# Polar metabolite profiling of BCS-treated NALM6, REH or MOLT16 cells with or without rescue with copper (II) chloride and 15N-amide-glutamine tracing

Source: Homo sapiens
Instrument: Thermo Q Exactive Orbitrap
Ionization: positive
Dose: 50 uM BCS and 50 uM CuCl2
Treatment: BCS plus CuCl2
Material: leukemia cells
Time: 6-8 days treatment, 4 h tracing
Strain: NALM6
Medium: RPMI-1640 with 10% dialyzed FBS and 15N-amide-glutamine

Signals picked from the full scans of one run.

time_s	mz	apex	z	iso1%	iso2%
280	128.082	1.6e5	-	-	-
280	139.087	1.6e5	-	-	-
280	191.093	1.5e5	-	-	-
280	207.124	1.3e5	-	-	-
280	117.066	1.2e5	-	-	-
280	184.108	1.2e5	-	-	-
280	178.098	1.2e5	-	-	-
280	189.114	1.2e5	-	-	-
280	173.082	1.2e5	-	-	-
280	144.113	1.1e5	-	-	-
280	182.093	1.1e5	-	-	-
280	141.077	1.1e5	-	-	-
280	162.103	1.1e5	-	-	-
280	187.098	1.1e5	-	-	-
280	168.077	1.0e5	-	-	-
280	204.124	9.6e4	-	-	-
280	177.077	9.3e4	-	-	-
280	146.093	9.0e4	-	-	-
280	135.067	7.7e4	-	-	-
280	198.149	6.5e4	-	-	-
281	126.103	5.8e5	-	-	-
281	103.087	4.5e5	-	-	-
281	110.071	3.6e5	-	-	-
281	153.114	3.6e5	-	-	-
281	139.123	7.6e4	-	-	-
283	90.547	7.0e4	-	-	-
284	201.087	5.3e5	1	10	-
284	253.116	3.5e5	-	-	-
284	810.005	1.0e5	-	-	-
284	180.066	8.5e4	-	-	-
284	256.107	8.0e4	-	-	-
286	87.092	6.4e5	-	-	-
286	128.118	5.2e5	-	-	-
286	257.115	1.9e5	-	-	-
286	130.098	1.6e5	-	-	-
286	76.039	9.0e4	-	-	-
287	604.057	8.0e4	-	-	-
289	254.124	7.2e5	1	11	-
289	217.140	8.5e4	-	-	-
289	103.054	8.4e4	-	-	-
290	572.084	1.1e5	-	-	-
290	176.107	7.5e4	-	-	-
290	199.117	7.5e4	-	-	-
290	297.133	7.4e4	-	-	-
290	129.110	6.6e4	-	-	-
292	111.081	2.3e5	-	-	-
292	413.959	9.9e4	-	-	-
292	131.049	7.7e4	-	-	-
293	89.997	7.2e5	-	-	-
293	89.995	2.5e5	-	-	-
293	118.065	1.7e5	-	-	-
293	562.056	8.9e4	-	-	-
293	184.097	8.0e4	-	-	-
293	413.951	7.2e4	-	-	-
293	175.116	6.9e4	-	-	-
294	128.101	6.1e5	-	-	-
294	241.064	1.3e5	-	-	-
294	187.181	1.2e5	-	-	-
294	152.108	1.1e5	-	-	-
294	218.103	9.6e4	-	-	-
294	209.103	6.6e4	-	-	-
294	91.054	6.5e4	-	-	-
296	121.084	2.7e5	-	-	-
296	103.955	1.6e5	-	-	-
296	90.547	8.3e4	-	-	-
297	136.087	3.4e5	-	-	-
297	153.114	3.4e5	-	-	-
297	128.118	2.6e5	-	-	-
297	545.037	1.2e5	-	-	-
297	99.092	7.0e4	-	-	-
297	244.081	6.6e4	-	-	-
297	127.098	6.5e4	-	-	-
300	398.009	9.4e4	-	-	-
302	168.066	2.6e5	-	-	-
302	173.038	8.9e4	-	-	-
302	129.108	7.2e4	-	-	-
303	216.086	1.1e5	-	-	-
305	186.076	6.6e5	1	11	-
305	132.102	6.5e5	-	-	-
305	149.064	2.1e5	-	-	-
305	182.045	1.5e5	-	-	-
305	869.938	9.2e4	-	-	-
306	414.034	4.5e5	-	-	-
306	187.072	1.2e5	-	-	-
306	581.009	8.1e4	-	-	-
308	228.232	9.6e4	-	-	-
308	103.039	7.7e4	-	-	-
309	544.034	4.0e5	-	-	-
310	791.962	7.9e5	1	22	-
310	154.098	7.0e5	-	-	-
310	309.064	6.6e5	-	-	-
310	163.098	6.3e5	-	-	-
310	110.071	5.7e5	-	-	-
310	179.093	5.6e5	-	-	-
310	126.103	5.5e5	-	-	-
310	125.082	5.4e5	-	-	-
310	111.092	5.1e5	-	-	-
310	126.066	5.0e5	-	-	-
310	152.082	5.0e5	-	-	-
310	166.098	5.0e5	-	-	-
310	155.093	5.0e5	-	-	-
310	149.082	4.8e5	-	-	-
310	193.109	4.7e5	-	-	-
310	168.113	4.2e5	-	-	-
310	148.087	4.2e5	-	-	-
310	202.108	4.1e5	-	-	-
310	150.103	4.0e5	-	-	-
310	127.087	4.0e5	-	-	-
310	123.067	4.0e5	-	-	-
310	241.064	4.0e5	-	-	-
310	169.108	3.8e5	-	-	-
310	138.066	3.7e5	-	-	-
310	181.109	3.7e5	-	-	-
310	138.103	3.7e5	-	-	-
310	134.071	3.6e5	-	-	-
310	191.093	3.6e5	-	-	-
310	139.098	3.3e5	-	-	-
310	294.053	3.3e5	-	-	-
310	164.082	3.1e5	-	-	-
310	165.077	3.1e5	-	-	-
310	207.124	3.0e5	-	-	-
310	165.114	3.0e5	-	-	-
310	206.103	2.8e5	-	-	-
310	178.098	2.8e5	-	-	-
310	190.109	2.8e5	-	-	-
310	178.109	2.8e5	-	-	-
310	161.082	2.8e5	-	-	-
310	170.093	2.8e5	-	-	-
310	167.093	2.7e5	-	-	-
310	139.087	2.7e5	-	-	-
310	194.104	2.6e5	-	-	-
310	188.093	2.6e5	-	-	-
310	164.093	2.5e5	-	-	-
310	208.119	2.5e5	-	-	-
310	177.114	2.5e5	-	-	-
310	173.082	2.5e5	-	-	-
310	153.077	2.4e5	-	-	-
310	267.042	2.4e5	-	-	-
310	176.093	2.3e5	-	-	-
310	156.077	2.3e5	-	-	-
310	189.114	2.0e5	-	-	-
310	232.119	2.0e5	-	-	-
310	204.124	1.9e5	-	-	-
310	222.097	1.9e5	-	-	-
310	181.991	1.7e5	-	-	-
310	115.087	1.7e5	-	-	-
310	479.032	1.6e5	-	-	-
310	168.077	1.5e5	-	-	-
310	217.108	1.5e5	-	-	-
310	135.067	1.4e5	-	-	-
310	245.113	1.3e5	-	-	-
310	120.056	1.2e5	-	-	-
310	109.076	1.1e5	-	-	-
310	320.022	1.1e5	-	-	-
310	121.076	1.1e5	-	-	-
310	135.055	9.5e4	-	-	-
310	227.103	9.5e4	-	-	-
310	139.123	8.8e4	-	-	-
310	169.061	8.4e4	-	-	-
310	733.000	8.0e4	-	-	-
310	84.056	7.1e4	-	-	-
310	452.021	6.9e4	-	-	-
312	87.092	4.9e5	-	-	-
312	128.118	4.0e5	-	-	-
312	153.114	3.5e5	-	-	-
312	103.087	3.4e5	-	-	-
312	119.082	1.8e5	-	-	-
312	243.060	1.1e5	-	-	-
312	184.061	8.9e4	-	-	-
312	76.039	8.3e4	-	-	-
313	219.174	6.7e4	-	-	-
313	304.050	6.7e4	-	-	-
315	111.055	7.7e5	1	8	-
316	279.092	8.6e4	-	-	-
319	129.066	6.9e5	-	-	-
319	350.985	8.5e4	-	-	-
319	467.032	7.5e4	-	-	-
319	94.045	6.9e4	-	-	-
321	200.176	1.6e5	-	-	-
321	290.240	1.1e5	-	-	-
321	286.091	9.1e4	-	-	-
322	528.075	2.3e5	-	-	-
322	814.970	1.3e5	-	-	-
324	90.108	2.7e5	-	-	-
324	90.219	9.0e4	-	-	-
325	132.097	7.3e4	-	-	-
325	163.076	7.1e4	-	-	-
326	103.500	1.5e5	-	-	-
326	188.055	1.1e5	-	-	-
326	415.971	7.6e4	-	-	-
328	211.071	2.2e5	-	-	-
328	417.996	1.7e5	-	-	-
328	413.959	1.5e5	-	-	-
328	414.978	9.2e4	-	-	-
328	229.081	8.3e4	-	-	-
329	481.048	7.2e5	-	-	-
329	126.103	5.3e5	-	-	-
329	130.159	3.7e5	-	-	-
329	123.079	1.7e5	-	-	-
329	247.092	1.5e5	-	-	-
329	173.129	7.0e4	-	-	-
331	87.092	5.2e5	-	-	-
331	153.077	2.0e5	-	-	-
331	132.107	7.6e4	-	-	-
332	89.995	2.4e5	-	-	-
332	152.034	7.8e4	-	-	-
332	90.547	6.7e4	-	-	-
334	136.087	7.1e5	-	-	-
334	154.098	5.5e5	-	-	-
334	193.109	3.1e5	-	-	-
334	309.064	3.0e5	-	-	-
334	134.071	2.6e5	-	-	-
334	414.042	2.1e5	-	-	-
334	184.108	1.8e5	-	-	-
334	414.050	1.3e5	-	-	-
337	89.997	6.2e5	-	-	-
337	127.062	5.4e5	-	-	-
337	268.081	7.0e4	-	-	-
338	362.972	7.5e4	-	-	-
338	315.173	7.1e4	-	-	-
340	153.114	8.0e5	-	-	-
340	123.067	7.9e5	-	-	-
340	149.082	7.7e5	-	-	-
340	138.103	7.5e5	-	-	-
340	170.093	7.4e5	-	-	-
340	113.071	7.4e5	-	-	-
340	194.104	7.2e5	-	-	-
340	168.113	7.1e5	-	-	-
340	125.082	7.1e5	-	-	-
340	166.098	7.0e5	-	-	-
340	167.093	7.0e5	-	-	-
340	181.109	6.7e5	-	-	-
340	202.109	6.7e5	-	-	-
340	481.048	6.6e5	1	25	-
340	148.087	6.6e5	-	-	-
340	138.066	6.5e5	-	-	-
340	165.077	6.5e5	-	-	-
340	208.119	6.3e5	-	-	-
340	178.109	6.3e5	-	-	-
340	145.097	6.1e5	-	-	-
340	177.114	6.1e5	-	-	-
340	139.098	6.0e5	-	-	-
340	190.109	5.8e5	-	-	-
340	178.098	5.8e5	-	-	-
340	156.077	5.8e5	-	-	-
340	164.093	5.7e5	-	-	-
340	173.082	5.5e5	-	-	-
340	217.119	5.5e5	-	-	-
340	164.082	5.4e5	-	-	-
340	139.087	5.3e5	-	-	-
340	102.066	5.3e5	-	-	-
340	205.108	5.0e5	-	-	-
340	128.082	5.0e5	-	-	-
340	206.104	4.9e5	-	-	-
340	146.093	4.9e5	-	-	-
340	309.064	4.7e5	-	-	-
340	241.027	4.5e5	-	-	-
340	130.098	4.5e5	-	-	-
340	129.102	4.5e5	-	-	-
340	187.098	4.5e5	-	-	-
340	176.093	4.5e5	-	-	-
340	134.071	4.5e5	-	-	-
340	161.082	4.3e5	-	-	-
340	232.119	4.3e5	-	-	-
340	184.108	4.3e5	-	-	-
340	191.093	4.3e5	-	-	-
340	204.123	4.1e5	-	-	-
340	115.087	4.0e5	-	-	-
340	141.077	3.9e5	-	-	-
340	207.124	3.9e5	-	-	-
340	142.098	3.9e5	-	-	-
340	144.113	3.9e5	-	-	-
340	188.093	3.9e5	-	-	-
340	99.055	3.8e5	-	-	-
340	182.093	3.8e5	-	-	-
340	192.125	3.8e5	-	-	-
340	183.124	3.7e5	-	-	-
340	218.103	3.7e5	-	-	-
340	117.066	3.7e5	-	-	-
340	209.103	3.6e5	-	-	-
340	157.108	3.6e5	-	-	-
340	189.114	3.4e5	-	-	-
340	168.077	3.3e5	-	-	-
340	153.077	3.3e5	-	-	-
340	195.088	3.3e5	-	-	-
340	128.118	3.3e5	-	-	-
340	791.962	3.1e5	-	-	-
340	234.134	2.9e5	-	-	-
340	89.071	2.7e5	-	-	-
340	180.113	2.6e5	-	-	-
340	142.061	2.6e5	-	-	-
340	162.103	2.5e5	-	-	-
340	109.076	2.5e5	-	-	-
340	217.108	2.4e5	-	-	-
340	177.077	2.4e5	-	-	-
340	183.088	2.4e5	-	-	-
340	294.053	2.4e5	-	-	-
340	86.060	2.4e5	-	-	-
340	135.067	2.3e5	-	-	-
340	114.066	2.2e5	-	-	-
340	84.056	2.2e5	-	-	-
340	108.056	2.1e5	-	-	-
340	203.093	2.1e5	-	-	-
340	176.082	2.0e5	-	-	-
340	141.102	2.0e5	-	-	-
340	123.092	1.8e5	-	-	-
340	167.129	1.7e5	-	-	-
340	87.055	1.7e5	-	-	-
340	257.114	1.6e5	-	-	-
340	192.113	1.5e5	-	-	-
340	199.119	1.5e5	-	-	-
340	135.055	1.5e5	-	-	-
340	227.103	1.4e5	-	-	-
340	113.107	1.4e5	-	-	-
340	120.056	1.1e5	-	-	-
340	100.039	9.7e4	-	-	-
340	130.061	9.3e4	-	-	-
340	395.993	9.2e4	-	-	-
340	139.123	8.7e4	-	-	-
340	98.060	8.3e4	-	-	-
341	414.033	5.6e5	-	-	-
341	413.967	3.0e5	-	-	-
341	136.039	2.8e5	-	-	-
341	396.978	1.4e5	-	-	-
342	108.044	2.3e5	-	-	-
342	114.045	9.0e4	-	-	-
344	276.070	1.3e5	-	-	-
345	215.066	6.1e5	1	11	-
345	129.056	5.8e5	-	-	-
345	353.115	4.7e5	1	23	-
345	127.087	4.1e5	-	-	-
345	193.109	3.4e5	-	-	-
345	145.097	3.1e5	-	-	-
345	103.087	3.0e5	-	-	-
345	168.113	2.9e5	-	-	-
345	102.066	2.8e5	-	-	-
345	194.104	2.5e5	-	-	-
345	398.975	2.3e5	-	-	-
345	127.050	1.8e5	-	-	-
345	119.082	1.0e5	-	-	-
345	403.004	9.2e4	-	-	-
345	128.059	6.9e4	-	-	-
347	287.086	6.6e5	1	12	-
347	271.037	6.5e5	1	11	-
347	158.045	5.6e5	-	-	-
347	245.076	2.1e5	-	-	-
347	431.092	1.6e5	-	-	-
347	345.085	9.4e4	-	-	-
347	208.064	9.2e4	-	-	-
348	184.006	1.9e5	-	-	-
348	302.988	1.7e5	-	-	-
348	122.006	1.2e5	-	-	-
348	535.092	1.1e5	-	-	-
348	165.996	1.0e5	-	-	-
348	697.016	9.8e4	-	-	-
348	764.986	8.8e4	-	-	-
348	667.009	8.7e4	-	-	-
348	439.062	8.0e4	-	-	-
348	242.175	7.4e4	-	-	-
348	529.078	6.9e4	-	-	-
348	733.000	6.8e4	-	-	-
348	213.123	6.6e4	-	-	-
350	786.595	3.5e5	-	-	-
350	732.551	2.0e5	1	59	-
350	132.096	1.4e5	-	-	-
350	758.561	1.3e5	-	-	-
351	140.017	1.7e5	-	-	-
351	285.107	8.5e4	-	-	-
351	246.068	7.5e4	-	-	-
351	304.050	6.7e4	-	-	-
351	304.065	6.5e4	-	-	-
353	367.003	4.9e5	1	23	13
353	438.059	3.0e5	-	-	-
353	153.042	2.7e5	-	-	-
353	353.004	2.4e5	-	-	-
353	120.045	1.2e5	-	-	-
353	526.022	8.6e4	-	-	-
353	328.108	6.4e4	-	-	-
354	162.076	5.0e5	-	-	-
354	319.019	4.9e5	-	-	-
354	283.037	4.8e5	-	-	-
354	336.022	2.8e5	-	-	-
354	346.977	2.6e5	-	-	-
354	382.999	2.5e5	-	-	-
354	350.001	2.5e5	-	-	-
354	158.118	2.2e5	-	-	-
354	348.993	2.2e5	-	-	-
354	133.099	2.2e5	-	-	-
354	154.050	1.9e5	-	-	-
354	320.998	1.1e5	-	-	-
354	762.587	9.3e4	-	-	-
354	760.955	8.8e4	-	-	-
354	459.069	8.1e4	-	-	-
354	426.022	6.7e4	-	-	-
356	245.065	5.8e5	-	-	-
356	138.116	5.0e5	-	-	-
356	87.092	4.5e5	-	-	-
356	204.087	3.1e5	-	-	-
356	338.034	2.5e5	-	-	-
356	778.966	1.4e5	-	-	-
